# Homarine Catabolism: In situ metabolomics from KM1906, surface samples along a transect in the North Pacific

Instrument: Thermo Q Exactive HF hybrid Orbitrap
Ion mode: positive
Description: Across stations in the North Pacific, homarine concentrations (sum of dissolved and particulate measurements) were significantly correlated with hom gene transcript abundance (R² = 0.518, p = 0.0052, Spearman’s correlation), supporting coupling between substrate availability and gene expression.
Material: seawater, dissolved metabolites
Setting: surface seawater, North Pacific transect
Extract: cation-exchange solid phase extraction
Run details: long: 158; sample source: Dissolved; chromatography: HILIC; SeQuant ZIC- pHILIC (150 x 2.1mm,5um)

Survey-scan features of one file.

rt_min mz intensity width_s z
1.75 173.165 1.8e4 10 -
1.75 236.186 1.8e4 5 -
1.75 223.133 1.5e4 8 -
1.77 151.112 4.6e4 15 -
1.77 130.123 3.1e4 12 -
1.77 111.067 3.0e4 33 -
1.77 169.134 2.9e4 21 -
1.77 147.081 2.4e4 42 -
1.77 133.101 2.1e4 13 -
1.77 493.328 2.0e4 11 -
1.77 129.091 1.9e4 10 -
1.78 166.144 4.9e4 7 -
1.78 218.139 4.2e4 10 -
1.78 165.091 3.8e4 14 -
1.78 268.155 3.4e4 22 -
1.78 137.096 3.0e4 21 -
1.78 288.217 2.3e4 17 -
1.78 135.117 2.1e4 18 -
1.78 125.060 1.5e4 4 -
1.80 179.128 7.3e4 7 -
1.80 146.118 5.8e4 8 -
1.80 168.139 5.1e4 17 -
1.80 318.239 3.4e4 14 -
1.80 131.163 3.1e4 37 -
1.80 241.228 3.1e4 8 -
1.80 273.254 2.9e4 32 -
1.80 219.048 2.7e4 33 -
1.80 127.076 2.6e4 33 -
1.80 124.040 2.3e4 5 -
1.80 204.124 1.6e4 13 -
1.80 192.102 1.6e4 11 -
1.80 157.098 1.5e4 10 -
1.81 229.228 6.1e4 10 -
1.81 136.076 5.5e4 9 -
1.81 150.092 4.6e4 11 -
1.81 186.149 4.5e4 23 -
1.81 232.155 2.5e4 22 -
1.81 174.149 2.2e4 5 -
1.81 367.333 2.2e4 8 -
1.81 152.071 2.1e4 5 -
1.81 214.144 1.9e4 10 -
1.81 264.160 1.6e4 6 -
1.83 286.118 6.4e4 124 -
1.83 432.281 6.2e4 10 -
1.83 141.091 5.8e4 12 -
1.83 274.201 5.5e4 9 -
1.83 217.191 3.5e4 15 -
1.83 176.107 3.3e4 14 -
1.83 300.170 3.2e4 11 -
1.83 331.215 2.8e4 7 -
1.83 227.357 2.7e4 21 -
1.83 305.174 2.4e4 9 -
1.83 93.071 2.4e4 52 -
1.83 475.298 2.4e4 63 -
1.83 218.175 2.3e4 14 -
1.83 371.327 2.2e4 18 -
1.83 360.181 2.1e4 8 -
1.84 154.123 4.5e4 21 -
1.84 179.092 3.7e4 5 -
1.84 243.207 3.2e4 29 -
1.84 223.154 2.8e4 6 -
1.84 116.053 2.6e4 28 -
1.84 182.154 2.4e4 18 -
1.84 228.160 2.3e4 19 -
1.84 290.196 2.1e4 18 -
1.84 112.051 2.0e4 24 -
1.84 125.082 1.5e4 7 -
1.86 117.091 6.0e4 11 -
1.86 347.180 2.5e4 12 -
1.86 97.992 2.4e4 18 -
1.86 157.123 2.0e4 17 -
1.86 222.149 1.7e4 16 -
1.87 152.128 6.9e4 8 -
1.87 369.135 6.7e4 31 -
1.87 121.102 5.7e4 14 -
1.87 139.076 4.4e4 16 -
1.87 182.118 4.3e4 38 -
1.87 171.138 4.1e4 9 -
1.87 286.157 4.0e4 11 -
1.87 166.123 3.2e4 18 -
1.87 301.179 2.7e4 8 -
1.87 680.482 2.6e4 25 -
1.87 183.169 2.4e4 25 -
1.87 256.059 2.4e4 17 -
1.87 303.191 2.3e4 6 -
1.87 355.369 2.3e4 7 -
1.87 304.176 1.9e4 6 -
1.87 286.054 1.8e4 5 -
1.89 128.107 7.2e4 29 -
1.89 327.202 3.2e4 8 -
1.89 314.181 3.1e4 7 -
1.89 268.180 2.9e4 9 -
1.89 226.054 2.8e4 26 -
1.89 222.092 2.1e4 13 -
1.89 104.108 1.8e4 11 -
1.90 135.097 6.8e4 15 -
1.90 162.092 4.4e4 12 -
1.90 324.167 4.4e4 11 -
1.90 343.215 3.7e4 11 -
1.90 122.060 2.9e4 17 -
1.90 284.175 2.8e4 14 -
1.90 158.097 2.6e4 32 -
1.90 143.126 2.1e4 6 -
1.92 302.186 6.3e4 9 -
1.92 346.175 5.8e4 15 -
1.92 125.037 5.0e4 5 -
1.92 83.086 2.8e4 6 -
1.92 133.086 2.4e4 4 -
1.92 299.162 2.4e4 12 -
1.94 141.114 6.8e4 8 -
1.94 121.029 6.7e4 7 -
1.94 298.157 4.8e4 13 -
1.94 156.081 3.9e4 8 -
1.94 237.197 3.2e4 15 -
1.94 158.060 2.1e4 6 -
1.94 229.155 2.0e4 7 -
1.95 152.107 4.7e4 18 -
1.95 125.060 4.0e4 8 -
1.95 196.155 3.8e4 5 -
1.95 144.081 3.7e4 20 -
1.95 198.128 2.8e4 50 -
1.95 285.148 2.2e4 11 -
1.95 208.170 2.2e4 26 -
1.95 306.181 2.1e4 6 -
1.95 354.994 2.0e4 32 -
1.97 192.160 5.2e4 9 -
1.97 168.066 2.4e4 7 -
1.97 174.149 1.8e4 7 -
1.97 193.002 1.8e4 22 -
1.98 125.096 4.8e4 35 -
1.98 130.065 4.5e4 9 -
1.98 85.065 2.8e4 14 -
1.98 108.045 1.9e4 10 -
2.00 148.076 5.5e4 10 -
2.00 121.086 3.7e4 6 -
2.00 235.081 2.3e4 16 -
2.00 177.103 1.8e4 13 -
2.01 149.096 3.4e4 29 -
2.01 343.155 1.6e4 7 -
2.01 229.199 1.6e4 8 -
2.01 296.171 1.5e4 6 -
2.03 211.087 5.1e4 17 -
2.03 111.045 3.9e4 9 -
2.03 384.359 3.4e4 37 -
2.03 220.155 3.0e4 9 -
2.03 288.113 2.8e4 29 -
2.03 88.051 2.2e4 28 -
2.03 396.917 1.8e4 5 -
2.04 255.076 2.4e4 47 -
2.04 260.186 2.2e4 8 -
2.04 199.144 2.0e4 5 -
2.06 172.040 5.8e4 6 -
2.06 207.092 4.5e4 10 -
2.06 536.167 2.2e4 21 -
2.06 359.209 2.1e4 11 -
2.06 156.991 1.9e4 10 -
2.07 127.039 3.5e4 4 -
2.07 321.132 2.9e4 5 -
2.07 191.092 2.9e4 4 -
2.07 138.085 2.6e4 8 -
2.07 296.141 1.8e4 10 -
2.07 99.100 1.8e4 7 -
2.07 95.019 1.7e4 10 -
2.09 453.344 5.7e4 12 -
2.09 155.071 3.0e4 12 -
2.09 179.118 3.0e4 16 -
2.09 181.134 2.9e4 8 -
2.09 110.097 2.3e4 9 -
2.09 183.169 1.8e4 11 -
2.09 173.137 1.6e4 7 -
2.09 157.098 1.6e4 7 -
2.11 211.144 6.3e4 8 -
2.11 117.103 5.9e4 11 -
2.11 289.122 4.2e4 6 -
2.11 145.076 3.6e4 9 -
2.11 316.176 3.5e4 9 -
2.11 115.089 3.1e4 6 -
2.11 274.213 2.8e4 7 -
2.11 182.139 2.5e4 4 -
2.11 358.234 2.3e4 22 -
2.11 196.087 2.1e4 7 -
2.11 240.233 1.9e4 12 -
2.11 316.165 1.8e4 16 -
2.11 192.096 1.5e4 4 -
2.12 299.149 6.1e4 8 -
2.12 189.114 4.5e4 105 -
2.12 160.133 3.7e4 30 -
2.12 240.181 3.5e4 6 -
2.12 84.058 3.1e4 28 -
2.12 72.045 2.7e4 11 -
2.12 71.069 2.0e4 18 -
2.12 183.056 2.0e4 8 -
2.12 201.160 1.9e4 5 -
2.12 125.080 1.7e4 6 -
2.14 312.230 4.0e4 18 -
2.14 251.090 4.0e4 10 -
2.14 227.353 2.3e4 30 -
2.14 249.066 2.0e4 6 -
2.14 437.347 1.7e4 8 -
2.14 177.112 1.7e4 6 -
2.15 160.076 7.3e4 13 -
2.15 143.118 4.4e4 7 -
2.15 452.116 4.2e4 4 -
2.15 435.090 3.4e4 4 -
2.15 165.103 3.0e4 28 -
2.15 445.001 2.8e4 6 -
2.15 309.088 2.2e4 6 -
2.15 475.298 1.8e4 14 -
2.15 160.023 1.6e4 6 -
2.17 466.983 4.9e4 7 -
2.17 134.060 3.8e4 6 -
2.17 262.144 2.9e4 19 -
2.17 198.113 2.8e4 48 -
2.17 340.259 2.7e4 6 -
2.17 113.060 2.5e4 18 -
2.17 438.379 1.5e4 6 -
2.18 141.114 7.4e4 6 -
2.18 181.076 6.7e4 10 -
2.18 275.233 5.3e4 6 -
2.18 315.144 4.1e4 6 -
2.18 136.100 3.8e4 6 -
2.18 112.087 3.0e4 55 -
2.18 150.027 2.9e4 22 -
2.18 122.060 2.8e4 12 -
2.18 167.118 2.6e4 22 -
2.18 360.202 2.5e4 6 -
2.18 313.177 2.5e4 32 -
2.20 195.113 7.3e4 8 -
2.20 182.154 3.4e4 12 -
2.20 186.055 2.5e4 5 -
2.20 224.091 2.0e4 6 -
2.20 428.276 1.8e4 19 -
2.20 463.230 1.7e4 7 -
2.21 138.055 5.5e4 8 -
2.21 272.233 3.8e4 6 -
2.21 200.165 3.7e4 18 -
2.21 267.961 3.5e4 4 -
2.21 165.091 1.7e4 6 -
2.23 254.046 5.5e4 5 -
2.23 269.959 3.7e4 5 -
2.23 167.082 3.5e4 6 -
2.23 234.170 2.9e4 6 -
2.23 360.249 2.8e4 4 -
2.23 140.071 2.5e4 10 -
2.23 163.087 2.2e4 9 -
2.23 190.098 1.9e4 6 -
2.23 184.038 1.8e4 62 -
2.24 188.128 7.1e4 13 -
2.24 161.071 6.8e4 8 -
2.24 171.056 6.6e4 11 -
2.24 213.066 6.5e4 6 -
2.24 150.085 6.3e4 5 -
2.24 139.087 6.3e4 6 -
2.24 225.135 6.2e4 4 -
2.24 116.017 6.2e4 5 -
2.24 137.071 5.9e4 6 -
2.24 142.087 5.7e4 11 -
2.24 230.970 5.7e4 6 -
2.24 242.045 5.6e4 4 -
2.24 421.093 5.5e4 5 -
2.24 346.175 5.5e4 6 -
2.24 271.997 5.1e4 6 -
2.24 211.108 5.0e4 6 -
2.24 181.097 5.0e4 6 -
2.24 232.155 5.0e4 4 -
2.24 264.066 4.7e4 12 -
2.24 197.129 4.7e4 5 -
2.24 183.113 4.3e4 6 -
2.24 237.124 4.2e4 6 -
2.24 133.086 4.1e4 8 -
2.24 196.097 3.9e4 6 -
2.24 169.098 3.9e4 6 -
2.24 157.086 3.9e4 6 -
2.24 170.154 3.9e4 5 -
2.24 216.123 3.8e4 17 -
2.24 213.124 3.8e4 7 -
2.24 204.123 3.7e4 4 -
2.24 264.181 3.5e4 6 -
2.24 221.129 3.4e4 5 -
2.24 192.102 3.2e4 6 -
2.24 140.082 3.1e4 7 -
2.24 244.264 3.0e4 21 -
2.24 218.139 3.0e4 10 -
2.24 345.169 2.9e4 6 -
2.24 141.102 2.8e4 15 -
2.24 228.160 2.7e4 5 -
2.24 170.081 2.7e4 4 -
2.24 137.096 2.7e4 12 -
2.24 139.050 2.6e4 19 -
2.24 209.129 2.6e4 8 -
2.24 184.097 2.6e4 19 -
2.24 164.071 2.5e4 6 -
2.24 115.087 2.4e4 5 -
2.24 159.113 2.4e4 12 -
2.24 229.119 2.2e4 5 -
2.24 268.155 2.1e4 7 -
2.24 120.081 1.9e4 12 -
2.24 265.155 1.9e4 5 -
2.24 112.113 1.9e4 70 -
2.24 191.128 1.7e4 6 -
2.26 256.166 7.1e4 4 -
2.26 154.086 6.8e4 6 -
2.26 152.071 6.5e4 7 -
2.26 202.144 5.6e4 5 -
2.26 227.139 4.9e4 6 -
2.26 195.134 4.9e4 4 -
2.26 169.086 4.3e4 6 -
2.26 82.066 4.3e4 13 -
2.26 212.128 4.1e4 4 -
2.26 210.113 4.0e4 9 -
2.26 208.097 4.0e4 6 -
2.26 222.113 3.9e4 16 -
2.26 315.158 3.8e4 6 -
2.26 316.285 3.6e4 7 -
2.26 191.084 3.6e4 6 -
2.26 193.134 3.5e4 21 -
2.26 199.050 3.4e4 27 -
2.26 191.111 3.3e4 17 -
2.26 329.280 3.3e4 56 -
2.26 149.071 2.7e4 13 -
2.26 148.087 2.7e4 10 -
2.26 139.076 2.6e4 11 -
2.26 115.076 2.2e4 9 -
2.26 157.097 2.2e4 77 -
2.26 185.129 2.1e4 18 -
2.26 360.181 2.0e4 19 -
2.26 160.097 1.7e4 11 -
2.27 315.301 7.3e4 10 -
2.27 280.176 6.8e4 5 -
2.27 189.066 5.2e4 14 -
2.27 173.129 3.7e4 10 -
2.27 125.082 3.2e4 6 -
2.27 225.124 2.8e4 17 -
2.27 228.123 2.7e4 15 -
2.27 173.080 2.3e4 7 -
2.27 138.085 2.2e4 6 -
2.29 91.051 3.1e4 23 -
2.29 128.071 2.5e4 48 -
2.29 157.170 2.2e4 48 -
2.31 123.041 2.5e4 11 -
2.31 193.095 2.1e4 20 -
2.31 251.223 1.7e4 134 -
2.32 105.074 6.0e4 88 -
2.32 212.033 3.6e4 34 -
2.32 160.133 1.7e4 23 -
2.34 241.060 7.1e4 88 -
2.34 234.918 2.8e4 31 -
2.34 123.117 1.8e4 23 -
2.34 186.055 1.7e4 5 -
2.34 240.919 1.7e4 30 -
2.35 139.018 5.8e4 39 -
2.35 144.928 4.9e4 39 -
2.35 97.992 3.7e4 30 -
2.35 218.937 2.0e4 30 -
2.35 164.067 1.9e4 25 -
2.35 411.057 1.8e4 5 -
2.35 155.082 1.6e4 17 -
2.37 168.946 3.8e4 29 -
2.37 148.035 1.8e4 30 -
2.37 86.085 1.6e4 16 -
2.38 111.056 5.6e4 22 -
2.38 278.904 3.3e4 29 -
2.38 60.058 1.7e4 53 -
2.38 150.128 1.5e4 10 -
2.40 122.024 6.4e4 25 -
2.40 163.050 3.5e4 13 -
2.40 140.959 1.7e4 10 -
2.40 95.019 1.7e4 30 -
2.41 256.059 2.8e4 32 -
2.41 185.129 1.5e4 11 -
2.43 88.051 2.9e4 79 -
2.43 71.050 1.8e4 25 -
2.44 170.072 2.7e4 19 -
2.44 72.045 2.1e4 23 -
2.44 134.090 1.8e4 26 -
2.48 361.253 1.8e4 38 -
2.48 184.108 1.8e4 12 -
2.48 97.048 1.6e4 5 -
2.48 136.102 1.6e4 20 -
2.48 113.079 1.5e4 13 -
2.49 166.975 2.0e4 27 -
2.49 149.014 1.8e4 8 -
2.49 322.911 1.8e4 13 -
2.51 84.045 1.8e4 26 -
2.51 135.056 1.6e4 15 -
2.52 112.096 7.2e4 280 -
2.52 148.059 4.2e4 34 -
2.52 399.110 3.1e4 11 -
2.52 475.298 1.7e4 13 -
2.52 230.065 1.5e4 14 -
2.54 187.051 6.2e4 33 -
2.54 353.937 3.9e4 34 -
2.54 208.181 2.5e4 40 -
2.54 136.102 1.8e4 15 -
2.54 117.139 1.6e4 28 -
2.55 182.118 1.7e4 7 -
2.57 230.085 1.8e4 53 -
2.57 105.034 1.8e4 7 -
2.57 252.025 1.5e4 20 -
2.58 162.033 4.5e4 13 -
